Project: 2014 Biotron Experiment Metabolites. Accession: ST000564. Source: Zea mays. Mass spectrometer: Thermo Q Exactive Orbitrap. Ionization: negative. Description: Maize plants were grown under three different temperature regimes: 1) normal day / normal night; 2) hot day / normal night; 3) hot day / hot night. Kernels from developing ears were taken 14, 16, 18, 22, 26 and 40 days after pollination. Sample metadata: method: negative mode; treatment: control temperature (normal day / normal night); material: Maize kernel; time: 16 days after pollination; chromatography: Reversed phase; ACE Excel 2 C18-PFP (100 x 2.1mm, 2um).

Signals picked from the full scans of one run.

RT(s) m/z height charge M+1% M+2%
44 776.624 7.1e4 - - -
44 384.850 7.1e4 - - -
44 652.804 7.0e4 - - -
44 218.886 6.8e4 - - -
44 300.890 6.0e4 - - -
44 372.833 5.8e4 - - -
44 474.768 5.8e4 - - -
44 512.904 5.8e4 - - -
44 506.767 5.6e4 - - -
44 602.833 5.3e4 - - -
44 410.971 5.2e4 - - -
44 236.957 5.2e4 - - -
44 134.047 3.9e4 - - -
44 354.820 1.6e5 - - -
44 440.780 1.3e5 - - -
44 380.940 1.3e5 - - -
44 516.776 1.3e5 - - -
44 692.664 1.0e5 - - -
44 298.853 1.0e5 - - -
44 634.821 8.4e4 - - -
44 396.934 7.0e4 - - -
44 630.663 6.7e4 - - -
44 532.888 6.3e4 - - -
44 486.784 5.7e4 - - -
44 512.714 5.6e4 - - -
44 607.803 5.5e4 - - -
44 376.884 5.5e4 - - -
44 456.796 5.4e4 - - -
44 540.756 5.4e4 - - -
44 742.635 5.3e4 - - -
44 422.807 5.1e4 - - -
44 644.657 4.2e4 - - -
44 726.648 4.1e4 - - -
44 332.840 3.9e4 - - -
45 286.853 5.0e5 - - -
45 370.815 2.7e5 - - -
45 288.850 2.4e5 - - -
45 254.968 2.0e5 - - -
45 254.863 2.0e5 - - -
45 202.892 1.7e5 - - -
45 376.780 1.7e5 - - -
45 338.825 1.7e5 - - -
45 372.812 1.5e5 - - -
45 292.819 1.5e5 - - -
45 460.743 1.5e5 - - -
45 454.777 1.2e5 - - -
45 378.777 9.4e4 - - -
45 340.822 9.1e4 - - -
45 256.861 9.0e4 - - -
45 538.737 9.0e4 - - -
45 416.917 8.5e4 - - -
45 456.773 8.3e4 - - -
45 544.703 8.1e4 - - -
45 356.086 8.0e4 - - -
45 462.741 7.7e4 - - -
45 422.785 7.0e4 - - -
45 294.816 6.2e4 - - -
45 223.973 5.9e4 - - -
45 529.807 5.6e4 - - -
45 546.700 5.5e4 - - -
45 122.926 4.9e4 - - -
45 222.049 4.8e4 - - -
45 270.879 4.7e4 - - -
45 238.024 4.7e5 - - -
45 355.919 2.5e5 - - -
45 382.929 2.0e5 - - -
45 298.968 1.6e5 - - -
45 271.958 1.5e5 - - -
45 407.890 1.5e5 - - -
45 439.881 1.5e5 - - -
45 306.903 1.5e5 - - -
45 323.929 1.4e5 - - -
45 466.891 1.3e5 - - -
45 312.973 1.2e5 - - -
45 468.888 9.2e4 - - -
45 179.965 8.7e4 - - -
45 523.842 8.5e4 - - -
45 204.889 7.6e4 - - -
45 390.796 6.7e4 - - -
45 345.890 6.6e4 - - -
45 252.039 6.5e4 - - -
45 491.853 6.1e4 - - -
45 445.847 5.9e4 - - -
45 390.864 5.7e4 - - -
45 428.751 5.7e4 - - -
45 338.928 5.6e4 - - -
45 392.793 4.6e4 - - -
45 239.968 5.0e5 - - -
45 257.066 4.7e5 - - -
45 222.941 4.1e5 - - -
45 337.908 3.8e5 - - -
45 172.023 3.6e5 - - -
45 247.033 3.4e5 - - -
45 177.968 3.0e5 - - -
45 274.045 2.9e5 - - -
45 199.033 2.0e5 - - -
45 421.870 1.9e5 - - -
45 140.012 1.8e5 - - -
45 168.078 1.5e5 - - -
45 339.907 1.1e5 - - -
45 473.841 1.1e5 - - -
45 434.901 9.7e4 - - -
45 110.899 8.2e4 - - -
45 169.986 8.1e4 - - -
45 206.976 8.1e4 - - -
45 327.880 8.0e4 - - -
45 102.956 7.8e4 - - -
45 224.077 7.4e4 - - -
45 162.920 7.0e4 - - -
45 301.055 7.0e4 - - -
45 379.851 6.4e4 - - -
45 343.874 6.1e4 - - -
45 511.797 5.5e4 - - -
45 321.934 5.1e4 - - -
45 372.994 4.6e4 - - -
46 305.918 5.1e5 - - -
46 71.013 3.8e5 - - -
46 204.978 2.4e5 - - -
46 389.880 1.9e5 - - -
46 275.028 1.8e5 - - -
46 243.918 1.8e5 - - -
46 237.973 1.5e5 - - -
46 350.940 1.5e5 - - -
46 396.945 1.2e5 - - -
46 155.059 9.8e4 - - -
46 339.995 9.0e4 - - -
46 306.938 8.2e4 - - -
46 95.025 7.2e4 - - -
46 134.943 6.6e4 - - -
46 437.972 6.5e4 - - -
46 308.832 6.3e4 - - -
46 309.037 5.7e4 - - -
46 486.874 5.7e4 - - -
46 148.949 5.3e4 - - -
46 142.975 4.4e5 - - -
46 132.946 2.5e5 - - -
46 403.896 2.5e5 - - -
46 430.015 2.4e5 - - -
46 302.039 2.1e5 - - -
46 288.060 2.0e5 - - -
46 354.011 1.8e5 - - -
46 306.835 1.5e5 - - -
46 467.972 1.4e5 - - -
46 259.981 1.4e5 - - -
46 200.018 1.4e5 - - -
46 108.902 1.3e5 - - -
46 365.939 1.3e5 - - -
46 402.912 1.1e5 - - -
46 200.005 9.7e4 - - -
46 271.081 9.6e4 - - -
46 539.827 9.3e4 - - -
46 172.010 8.6e4 - - -
46 154.928 8.4e4 - - -
46 74.024 5.0e5 - - -
46 78.958 4.5e5 - - -
46 172.899 4.0e5 - - -
46 330.879 3.6e5 - - -
46 368.835 3.0e5 - - -
46 334.126 2.9e5 - - -
46 336.141 2.9e5 - - -
46 205.962 2.9e5 - - -
46 186.965 2.7e5 - - -
46 332.954 2.7e5 - - -
46 222.061 2.6e5 - - -
46 492.931 2.6e5 - - -
46 148.061 1.9e5 - - -
46 220.991 1.9e5 - - -
46 253.983 1.9e5 - - -
46 358.873 1.8e5 - - -
46 392.059 1.8e5 - - -
46 357.070 1.8e5 - - -
46 80.974 1.7e5 - - -
46 448.917 1.6e5 - - -
46 519.051 1.3e5 - - -
46 207.960 1.3e5 - - -
46 441.851 1.2e5 - - -
46 354.927 1.0e5 - - -
46 334.951 1.0e5 - - -
47 108.012 4.1e5 - - -
47 289.032 3.7e5 - - -
47 349.054 3.4e5 - - -
47 290.091 3.2e5 - - -
47 416.927 2.8e5 - - -
47 214.048 2.1e5 - - -
47 234.900 1.7e5 - - -
47 530.886 1.7e5 - - -
47 557.006 1.6e5 - - -
47 98.973 1.6e5 - - -
47 443.047 1.5e5 - - -
47 186.990 1.2e5 - - -
47 198.017 1.0e5 - - -
47 329.087 4.2e5 - - -
47 364.956 4.1e5 - - -
47 316.055 3.9e5 - - -
47 269.087 3.6e5 - - -
47 412.965 2.9e5 - - -
47 275.054 2.7e5 - - -
47 211.082 2.6e5 - - -
47 309.022 2.6e5 - - -
47 318.130 2.6e5 - - -
47 385.146 2.2e5 - - -
47 168.991 2.2e5 - - -
47 360.994 2.1e5 - - -
47 405.020 2.1e5 - - -
47 319.043 2.0e5 - - -
47 268.983 1.9e5 - - -
47 280.986 1.8e5 - - -
47 295.064 1.8e5 - - -
47 333.059 1.7e5 - - -
47 305.064 1.6e5 - - -
47 282.962 1.5e5 - - -
47 465.019 1.5e5 - - -
47 302.075 7.8e4 - - -
47 275.017 4.7e5 - - -
47 441.102 4.2e5 - - -
47 213.049 4.0e5 - - -
47 288.076 3.4e5 - - -
47 414.980 3.4e5 - - -
47 363.010 2.6e5 - - -
47 320.918 2.4e5 - - -
47 261.038 2.1e5 - - -
47 265.020 1.9e5 - - -
47 403.005 1.8e5 - - -
47 374.129 6.4e4 - - -
47 72.008 6.2e4 - - -
48 239.077 4.6e5 - - -
48 241.012 3.8e5 - - -
48 307.115 3.3e5 - - -
48 162.041 3.3e5 - - -
48 178.048 3.3e5 - - -
48 159.030 3.3e5 - - -
48 95.013 2.6e5 - - -
48 147.030 2.6e5 - - -
48 353.085 2.6e5 - - -
48 351.069 2.4e5 - - -
48 87.045 9.3e4 - - -
48 254.070 8.4e4 - - -
48 107.035 2.6e5 - - -
48 267.036 2.2e5 - - -
48 175.025 2.1e5 - - -
48 257.934 9.3e4 - - -
48 291.048 5.1e5 - - -
48 417.912 3.4e5 - - -
48 308.098 3.2e5 - - -
48 354.994 2.4e5 - - -
48 379.955 2.2e5 - - -
48 388.145 8.7e4 - - -
48 356.015 6.8e4 - - -
49 219.978 5.0e5 - - -
49 266.004 4.5e5 - - -
49 167.056 4.3e5 - - -
49 184.001 4.1e5 - - -
49 232.892 3.9e5 - - -
49 385.115 3.6e5 - - -
49 329.111 3.1e5 - - -
49 266.088 2.9e5 - - -
49 354.109 2.8e5 - - -
49 317.054 2.4e5 - - -
49 303.960 2.3e5 - - -
49 481.987 2.3e5 - - -
49 383.100 2.0e5 - - -
49 174.041 1.9e5 - - -
49 390.992 1.9e5 - - -
49 319.925 1.2e5 - - -
49 554.019 9.1e4 - - -
49 221.975 9.0e4 - - -
49 321.932 7.7e4 - - -
49 250.093 4.0e5 - - -
49 120.012 3.3e5 - - -
49 345.103 3.2e5 - - -
49 353.036 3.2e5 - - -
49 315.068 2.4e5 - - -
49 199.001 2.3e5 - - -
49 83.013 1.0e5 - - -
49 302.101 9.1e4 - - -
49 406.075 8.9e4 - - -
49 579.964 8.7e4 - - -
49 91.028 7.8e4 - - -
49 730.017 7.7e4 - - -
49 175.047 5.0e5 - - -
49 406.966 3.6e5 - - -
49 632.040 3.4e5 - - -
49 117.019 3.0e5 - - -
49 219.062 2.9e5 - - -
49 386.130 2.9e5 - - -
49 421.075 2.9e5 - - -
49 293.099 2.6e5 - - -
49 116.983 2.3e5 - - -
49 115.040 1.9e5 - - -
49 278.056 1.9e5 - - -
50 594.085 5.1e5 - - -
50 493.037 4.9e5 - - -
50 197.066 4.8e5 - - -
50 571.128 4.2e5 - - -
50 85.029 4.0e5 - - -
50 144.038 3.5e5 - - -
50 681.116 3.4e5 - - -
50 219.098 3.3e5 - - -
50 545.007 3.2e5 - - -
50 374.093 2.5e5 - - -
50 168.028 2.2e5 - - -
50 189.052 1.9e5 - - -
50 238.891 1.7e5 - - -
50 355.088 3.6e5 - - -
50 214.020 3.3e5 - - -
50 379.101 3.1e5 - - -
50 273.997 2.9e5 - - -
50 323.079 2.8e5 - - -
50 73.029 2.7e5 - - -
50 325.094 2.5e5 - - -
50 178.993 1.7e5 - - -
50 719.072 1.5e5 - - -
50 232.005 1.4e5 - - -
50 197.022 1.3e5 - - -
50 133.051 7.6e4 - - -
50 307.115 5.0e5 - - -
50 211.001 4.2e5 - - -
50 317.108 3.4e5 - - -
50 580.067 3.0e5 - - -
50 185.022 2.7e5 - - -
50 162.077 2.7e5 - - -
50 251.989 2.6e5 - - -
50 268.086 2.0e5 - - -
50 486.194 1.6e5 - - -
50 354.152 1.6e5 - - -
50 163.025 1.5e5 - - -
50 282.065 1.4e5 - - -
50 483.111 1.4e5 - - -
50 91.005 7.0e4 - - -
50 112.988 6.2e4 - - -
51 158.978 3.8e5 - - -
51 416.141 3.2e5 - - -
51 164.039 2.8e5 - - -
51 579.025 2.3e5 - - -
51 116.928 2.1e5 - - -
51 212.921 2.0e5 - - -
51 260.088 1.8e5 - - -
51 425.091 1.7e5 - - -
51 338.988 1.6e5 - - -
51 144.067 1.4e5 - - -
51 208.083 1.3e5 - - -
51 205.083 1.1e5 - - -
51 302.091 1.1e5 - - -
51 264.892 1.0e5 - - -
51 351.984 9.8e4 - - -
51 221.067 4.9e4 - - -
51 213.017 5.1e5 - - -
51 293.049 4.1e5 - - -
51 343.125 3.9e5 - - -
51 187.120 2.5e5 - - -
51 430.157 2.5e5 - - -
51 116.983 2.4e5 - - -
51 300.076 2.3e5 - - -
51 253.012 2.0e5 - - -
51 174.956 1.8e5 - - -
51 312.112 1.2e5 - - -
51 255.072 8.6e4 - - -
51 164.071 3.0e5 - - -
51 283.103 2.1e5 - - -
51 176.056 2.0e5 - - -
51 216.099 1.9e5 - - -
51 313.114 1.5e5 - - -
51 209.055 1.0e5 - - -
51 181.008 1.0e5 - - -
51 402.009 4.2e5 - - -
51 516.205 3.9e5 - - -
51 285.082 2.3e5 - - -
51 205.035 1.2e5 - - -
52 474.182 4.7e5 - - -
52 579.178 3.6e5 - - -
52 537.166 2.8e5 - - -
52 476.151 2.4e5 - - -
52 780.692 2.3e5 - - -
52 563.146 1.8e5 - - -
52 555.132 1.7e5 - - -
52 489.182 1.6e5 - - -
52 450.128 1.4e5 - - -
52 415.110 3.6e5 - - -
52 371.119 3.4e5 - - -
52 524.161 3.0e5 - - -
52 203.020 2.4e5 - - -
52 386.319 1.7e5 - - -
52 568.188 1.4e5 - - -
52 280.104 1.2e5 - - -
52 780.190 4.9e5 - - -
52 966.252 4.2e5 2 82 -
52 732.711 3.2e5 - - -
52 522.148 3.0e5 - - -
52 897.243 2.3e5 2 71 -
52 977.768 2.0e5 2 96 -
52 845.279 1.7e5 - - -
52 502.177 1.7e5 - - -
52 606.074 1.7e5 - - -
52 564.064 1.6e5 - - -
52 578.194 1.5e5 - - -
52 165.077 1.4e5 - - -
52 623.645 1.4e5 - - -
52 114.056 7.5e4 - - -
52 111.020 6.5e4 - - -
52 203.067 6.2e4 - - -
